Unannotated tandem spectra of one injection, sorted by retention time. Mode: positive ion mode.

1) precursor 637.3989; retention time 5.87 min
strong (>30%): 621.392 621.891 637.405
medium (5-30%): 100.110 146.117 150.090 183.151 297.181 308.195 325.708 326.208 343.220 433.783 434.288 438.296 449.796 535.350 553.355 585.875 586.374 592.352 622.386

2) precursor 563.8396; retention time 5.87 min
strong (>30%): 186.112 412.279 478.313 478.815 563.843
medium (5-30%): 158.116 168.102 187.113 293.191 299.198 339.204 373.230 376.218 387.232 407.267 413.283 450.809 451.310 452.311 457.821 479.310 547.343

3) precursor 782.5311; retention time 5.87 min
strong (>30%): 782.539
medium (5-30%): 750.513 751.534 752.530
weak (<5%): 186.107 276.188 279.167 324.677 396.290 429.777 467.318 473.322 572.418 708.433 714.488 731.528 739.503 753.518

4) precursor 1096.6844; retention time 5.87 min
strong (>30%): 412.280 578.391
medium (5-30%): 186.111 299.194 413.283 525.364 579.393 691.475 692.472 749.517 750.521 933.643 1096.697
weak (<5%): 128.107 156.102 187.113 211.144 296.195 338.245 409.280 622.410 1094.690

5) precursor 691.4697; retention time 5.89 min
strong (>30%): 211.142 691.472
medium (5-30%): 128.106 156.102 167.155 183.149 184.149 199.148 212.145 312.226 338.245 339.241 409.273 578.380
weak (<5%): 98.058 126.051 146.114 197.163 225.158 443.791 647.419 648.442

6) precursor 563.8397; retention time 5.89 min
strong (>30%): 186.112 412.279 478.310 478.814 563.845
medium (5-30%): 113.057 158.118 168.104 187.117 299.197 339.193 373.226 376.222 387.225 407.264 413.284 444.286 450.808 457.291 513.820 547.249 547.345

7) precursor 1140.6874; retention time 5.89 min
strong (>30%): 1140.693
medium (5-30%): 1138.724
weak (<5%): 701.430 956.591 1040.635 1124.677 1124.719 1126.665 1127.676 1138.662

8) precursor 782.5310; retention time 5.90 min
strong (>30%): 782.533
medium (5-30%): 155.103 186.113 252.146 539.790 570.843 697.506 733.261 750.514 752.530 754.529
weak (<5%): 163.106 189.126 253.176 269.089 322.703 412.271 564.365 594.673 713.510 731.532 779.467

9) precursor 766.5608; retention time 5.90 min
strong (>30%): 123.079 137.095 163.112 179.106 207.133 221.152 247.160 279.155 295.191 305.208 412.279 415.285 461.302 493.323 525.355 557.376 559.386 615.403 629.418 717.511 731.547 749.548

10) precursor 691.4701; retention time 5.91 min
strong (>30%): 211.144 691.472
medium (5-30%): 156.101 183.148 212.147 225.161 296.198 338.243 339.246
weak (<5%): 104.918 167.096 167.149 169.126 197.165 200.150 250.853 281.185 283.197 409.278 425.311 499.335 522.374

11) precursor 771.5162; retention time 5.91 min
strong (>30%): 771.521
medium (5-30%): 615.404 629.418
weak (<5%): 124.084 186.109 263.159 279.046 412.279 413.285 441.281 499.316 557.368 558.369 570.851 599.411 616.403 631.429 664.475 691.457 739.488 768.533 769.517

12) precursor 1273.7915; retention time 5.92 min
strong (>30%): 308.192 343.221 438.295 439.301 535.345 536.350 553.358 554.364 567.376 1273.796
medium (5-30%): 100.112 309.197 311.196 344.225 390.239 424.280 521.330 522.339 537.346 555.355 568.377 650.423

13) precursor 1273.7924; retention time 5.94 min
strong (>30%): 308.196 311.198 343.221 424.278 438.295 521.329 535.349 536.354 553.356 567.373 1273.803
medium (5-30%): 100.110 126.057 228.159 296.195 309.193 329.205 356.256 439.298 554.359 555.366 568.375

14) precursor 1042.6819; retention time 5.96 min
strong (>30%): 395.261 1042.689
medium (5-30%): 114.053 183.149 186.112 282.174 283.199 298.212 367.273 396.268 397.277 398.259 436.286 549.367 550.367 620.396 649.417 662.441 663.450 761.514 762.535 943.628

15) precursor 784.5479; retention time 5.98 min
strong (>30%): 784.553
medium (5-30%): 782.538
weak (<5%): 137.098 186.110 307.201 384.219 400.765 412.285 478.319 507.357 562.392 573.359 683.481 708.423 713.467 722.507 741.475 750.510 752.524 753.545 754.554 755.545

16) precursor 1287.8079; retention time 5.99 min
strong (>30%): 100.112 343.223 438.295 535.350 536.352 567.376 1287.816
medium (5-30%): 156.136 198.113 228.162 293.182 308.196 309.199 311.197 312.205 343.267 344.226 390.236 439.296 537.354 568.379 650.413

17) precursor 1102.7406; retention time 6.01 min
strong (>30%): 412.281
medium (5-30%): 186.112 299.197 413.284 578.391 579.394 691.476 692.479 749.517 750.521 1102.747
weak (<5%): 156.100 338.245 409.283 414.287 525.365 622.418 751.520 933.640 934.638

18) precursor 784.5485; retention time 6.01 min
strong (>30%): 784.554
medium (5-30%): 782.536
weak (<5%): 123.098 248.164 389.205 391.772 394.765 488.246 588.373 621.381 629.429 675.335 676.404 700.529 708.437 709.438 731.373 731.554 740.460 750.505 752.525 754.540

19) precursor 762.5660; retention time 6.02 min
strong (>30%): 137.095 149.132 153.127 363.253 474.334 506.361 538.387 570.415 602.442 698.517 730.548 731.550
medium (5-30%): 163.113 195.139 199.148 209.130 250.180 251.178 421.294 507.367 539.392 666.491

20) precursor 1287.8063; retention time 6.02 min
strong (>30%): 100.111 308.198 311.197 343.222 438.297 439.295 535.347 536.348 567.374 1287.817
medium (5-30%): 223.144 309.201 312.200 345.227 390.232 391.241 440.294 537.356 568.380 569.375 650.410 671.402

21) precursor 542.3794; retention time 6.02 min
strong (>30%): 186.111 398.265 412.279 540.825
medium (5-30%): 114.092 128.106 142.081 156.100 158.119 169.130 183.151 187.114 197.130 225.158 281.183 283.201 296.194 324.227 338.240 413.286 508.351 522.363

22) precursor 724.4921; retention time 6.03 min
strong (>30%): 724.498
medium (5-30%): 694.483
weak (<5%): 111.079 137.096 169.122 195.137 221.154 279.193 511.354 536.375 600.425 623.407 655.434 664.476 692.470 693.473 695.484 696.494 697.497 721.480 721.990 722.480

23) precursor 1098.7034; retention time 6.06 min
strong (>30%): 412.281 578.390
medium (5-30%): 186.113 299.196 413.282 579.395 691.477 749.518 750.521
weak (<5%): 156.100 158.118 312.226 338.242 409.281 414.288 525.365 622.418 692.473 933.635 934.633 1098.713

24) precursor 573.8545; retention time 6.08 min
strong (>30%): 570.850 571.353 571.854 573.858
medium (5-30%): 158.118 168.103 186.113 281.184 380.241 394.236 394.732 412.278 486.292 520.827 572.352
weak (<5%): 296.180 346.208 380.741 416.257 421.754 438.760 464.300

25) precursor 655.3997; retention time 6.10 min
strong (>30%): 655.403
medium (5-30%): 100.111 180.121 281.139 308.205 325.702 343.221 363.262 438.249 438.297 439.299 440.794 585.855 600.866 644.915 652.423 653.418
weak (<5%): 224.098 449.782 548.787 588.347 627.885

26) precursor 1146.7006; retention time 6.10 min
strong (>30%): 1142.708 1146.706
medium (5-30%): 212.166 600.829 601.351 602.827 1080.635 1124.726 1126.691 1140.706 1141.695 1143.688 1144.698
weak (<5%): 412.276 1033.611 1144.546

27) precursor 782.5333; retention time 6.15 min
strong (>30%): 782.539
medium (5-30%): 186.112 412.284 750.501 752.526
weak (<5%): 163.116 273.147 281.186 386.287 460.337 564.766 569.417 570.837 682.459 751.524 754.534 775.140

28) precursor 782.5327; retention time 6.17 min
strong (>30%): 782.536
medium (5-30%): 186.111 750.516 753.523
weak (<5%): 137.088 164.143 391.150 412.275 414.280 554.812 555.388 562.412 570.836 581.849 597.819 713.458 722.517 745.902 748.484 751.487 752.528 754.847

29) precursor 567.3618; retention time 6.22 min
strong (>30%): 168.099 186.112 281.186 346.204 380.235 394.236 564.343
medium (5-30%): 158.119 187.114 344.212 410.192 412.273 415.758 421.748 479.316 486.301 506.297 520.832 563.850 564.864 565.340 567.360

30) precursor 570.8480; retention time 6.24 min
strong (>30%): 570.852
medium (5-30%): 158.117 168.102 186.112 187.115 281.186 296.178 330.211 344.210 346.207 365.730 380.239 380.740 394.237 394.736 414.273 415.755 416.260 520.823
weak (<5%): 421.755 486.294 521.327

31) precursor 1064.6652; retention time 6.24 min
strong (>30%): 1064.672
weak (<5%): 186.117 282.181 549.373 571.343 618.794 1037.676 1042.689 1043.677 1044.715 1045.702 1060.656

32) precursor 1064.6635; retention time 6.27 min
strong (>30%): 1064.670
medium (5-30%): 540.816
weak (<5%): 395.268 395.311 631.159 633.406 1043.692 1044.688 1062.643

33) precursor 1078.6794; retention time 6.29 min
strong (>30%): 1078.686
medium (5-30%): 187.119 398.265 1056.707
weak (<5%): 265.184 292.072 296.203 298.212 399.265 550.380 566.391 571.334 572.782 587.228 590.810 679.476 693.446 1057.707 1076.731

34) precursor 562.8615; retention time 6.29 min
strong (>30%): 186.112 412.281 478.313 478.813
medium (5-30%): 158.118 159.122 187.116 283.199 299.197 377.222 387.258 413.286 413.762 414.279 449.269 479.315 479.824 513.353 519.357 525.361 548.350 562.863

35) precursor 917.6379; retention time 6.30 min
strong (>30%): 273.088 338.242 486.809 540.828 541.314 570.851 571.361 582.354 590.317 789.991 915.569 917.646

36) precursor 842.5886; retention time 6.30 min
strong (>30%): 842.591
medium (5-30%): 252.140 311.194 362.652 394.224 570.859 571.344 580.831 766.489 840.378 840.583
weak (<5%): 608.810 767.459 791.594 839.507 840.499

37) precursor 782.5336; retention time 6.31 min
strong (>30%): 782.539
weak (<5%): 145.102 186.112 187.113 216.135 279.192 299.195 412.283 478.313 478.810 547.335 562.876 570.849 665.478 681.449 713.477 722.507 750.515 751.516 752.529 753.530 780.023

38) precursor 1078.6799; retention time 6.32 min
strong (>30%): 1078.686
medium (5-30%): 398.268 1056.716
weak (<5%): 186.110 227.136 229.233 282.178 285.178 379.171 395.266 396.270 409.272 553.672 663.463 679.469 680.466 1057.719 1058.715

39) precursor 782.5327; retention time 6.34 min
strong (>30%): 782.540
weak (<5%): 111.083 186.115 368.239 386.260 412.289 441.288 463.728 478.293 478.823 570.841 705.482 713.483 715.459 720.530 722.524 750.510 751.510 752.528 753.525 754.530 780.529

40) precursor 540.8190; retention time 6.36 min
strong (>30%): 540.822
medium (5-30%): 129.092 186.112 208.143 268.164 282.182 296.194 385.734 386.724 398.263 399.267 412.281 414.760 438.237 442.776 478.308 498.992 503.820 509.994 519.232 537.334 538.349

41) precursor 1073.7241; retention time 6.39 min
strong (>30%): 267.166 395.266 398.266 693.460 1056.702 1057.713 1059.730
medium (5-30%): 114.054 186.115 396.263 409.274 432.709 546.367 547.828 549.361 564.383 566.388 571.355 663.460 776.549 830.526 1058.723

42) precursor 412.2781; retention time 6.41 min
strong (>30%): 158.117 186.112 412.279
medium (5-30%): 187.115 299.200 300.196
weak (<5%): 176.117 183.069 210.150 281.194 395.342

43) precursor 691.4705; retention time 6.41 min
strong (>30%): 211.145 691.474
medium (5-30%): 100.109 128.105 156.102 183.149 184.153 212.146 225.157 282.185 296.197 312.229 338.244
weak (<5%): 126.054 195.145 197.164 213.152 281.187 297.209 339.249 409.278 522.359

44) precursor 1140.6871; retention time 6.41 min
strong (>30%): 1140.695
weak (<5%): 399.048 412.268 571.355 616.322 729.418 789.498 843.516 956.579 957.586 988.693 1042.681 1050.622 1080.667 1126.709 1136.603 1138.740

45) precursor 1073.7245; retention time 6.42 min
strong (>30%): 267.173 398.267 1056.707 1057.695
medium (5-30%): 158.117 198.115 213.154 265.194 282.187 312.230 365.236 395.264 409.279 549.363 550.361 566.384 662.454 679.473 776.542 957.623 1058.711 1070.702

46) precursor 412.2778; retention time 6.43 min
strong (>30%): 186.112 412.280
medium (5-30%): 158.118 187.114 210.145 299.196 300.202
weak (<5%): 137.038 159.119 165.087 182.139 186.074 188.120 245.178 300.288 351.182 395.327 396.328

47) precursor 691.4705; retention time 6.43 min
strong (>30%): 211.145 691.474
medium (5-30%): 128.106 156.102 183.149 199.144 212.149 225.159 296.198 312.225 338.243 409.282 522.366
weak (<5%): 100.112 167.154 281.182 282.193 283.198 313.230 339.247 340.250 381.280

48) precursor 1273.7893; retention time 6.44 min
strong (>30%): 308.197 424.280 521.332 535.349 1273.798
medium (5-30%): 100.111 126.053 211.144 297.181 311.197 329.206 343.222 356.254 394.231 425.282 438.296 439.297 522.337 536.350 553.358 554.357 567.376

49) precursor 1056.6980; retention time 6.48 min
strong (>30%): 395.264 549.367 1056.708
medium (5-30%): 114.053 142.087 168.102 267.172 268.175 282.181 283.205 296.202 298.213 299.218 396.271 398.262 409.282 508.344 550.364 564.366 621.433 1042.693 1043.695

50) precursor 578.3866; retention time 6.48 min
strong (>30%): 186.114 200.096 301.176 412.281 479.262 494.285 494.780 495.283 495.784 496.279 574.865 575.370 578.389
medium (5-30%): 158.118 199.079 277.219 325.168 496.775 519.280 559.373 570.348 576.406

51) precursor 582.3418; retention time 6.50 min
strong (>30%): 186.114 412.285 494.790 495.278 495.784 578.838 579.334 579.838 580.339 580.837
medium (5-30%): 158.118 168.096 170.116 195.117 222.141 259.164 281.185 283.204 352.697 497.273 513.288 531.813

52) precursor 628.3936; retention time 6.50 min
strong (>30%): 625.393 626.398
medium (5-30%): 307.104 311.142 342.092 386.199 421.250 515.276 576.335 576.836 579.383 595.268 625.820 626.285

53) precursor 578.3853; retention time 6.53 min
strong (>30%): 158.116 186.111 340.213 389.727 412.280 494.287 494.783 495.282 495.784 496.282 574.858 575.367 576.404
medium (5-30%): 168.101 171.149 277.223 331.174 411.186 496.785 559.383 574.360 575.862

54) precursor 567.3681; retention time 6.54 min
strong (>30%): 158.117 168.101 186.113 330.213 330.714 344.211 365.732 392.184 410.198 411.231 506.300
medium (5-30%): 187.116 281.183 296.681 316.689 335.204 344.712 394.235 414.275 415.760 416.257 564.348

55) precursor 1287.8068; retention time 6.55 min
strong (>30%): 100.112 308.197 343.223 438.297 535.349 536.351 567.375 1287.819
medium (5-30%): 228.160 309.203 311.197 315.229 344.225 390.236 439.301 470.323 537.353 568.379 650.414
weak (<5%): 312.200 569.379 1185.769

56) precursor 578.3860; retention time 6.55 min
strong (>30%): 158.118 186.112 338.194 373.723 494.281 494.778 495.282 496.275 497.286 574.873 575.366 575.873 576.407
medium (5-30%): 128.102 281.187 325.125 363.197 411.180 495.792 496.781 552.288 574.367

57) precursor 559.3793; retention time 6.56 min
strong (>30%): 186.112 412.280 478.313 478.817
medium (5-30%): 133.085 158.115 168.102 187.110 299.197 312.220 336.183 377.225 413.284 413.774 419.309 421.772 447.257 448.250 479.316 519.354 547.345 557.818

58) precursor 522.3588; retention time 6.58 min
strong (>30%): 282.179 421.230 434.244 435.251 436.249 436.289 437.233 438.236 451.247 472.316 495.259 507.273
medium (5-30%): 235.143 252.160 405.199 412.279 463.285 465.309 465.833 473.813 508.278 520.359

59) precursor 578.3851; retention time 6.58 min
strong (>30%): 158.116 186.112 195.146 281.184 310.170 351.122 412.283 413.285 494.286 494.788 495.282 495.781 496.279 496.784 497.275 559.384 574.864 575.366 575.873 576.401
medium (5-30%): 233.193 324.163

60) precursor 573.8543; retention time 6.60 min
strong (>30%): 570.852 571.352 571.854
medium (5-30%): 186.113 330.211 380.237 394.236 572.353 573.857
weak (<5%): 157.130 158.117 168.102 281.186 296.178 344.211 346.205 346.707 365.730 380.733 414.275 415.754 520.821

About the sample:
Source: Cyanobacteria
Instrument: maXis
Preparation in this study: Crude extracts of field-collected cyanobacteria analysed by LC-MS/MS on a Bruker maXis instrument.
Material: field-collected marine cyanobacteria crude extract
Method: maXis LC-MS/MS
Title: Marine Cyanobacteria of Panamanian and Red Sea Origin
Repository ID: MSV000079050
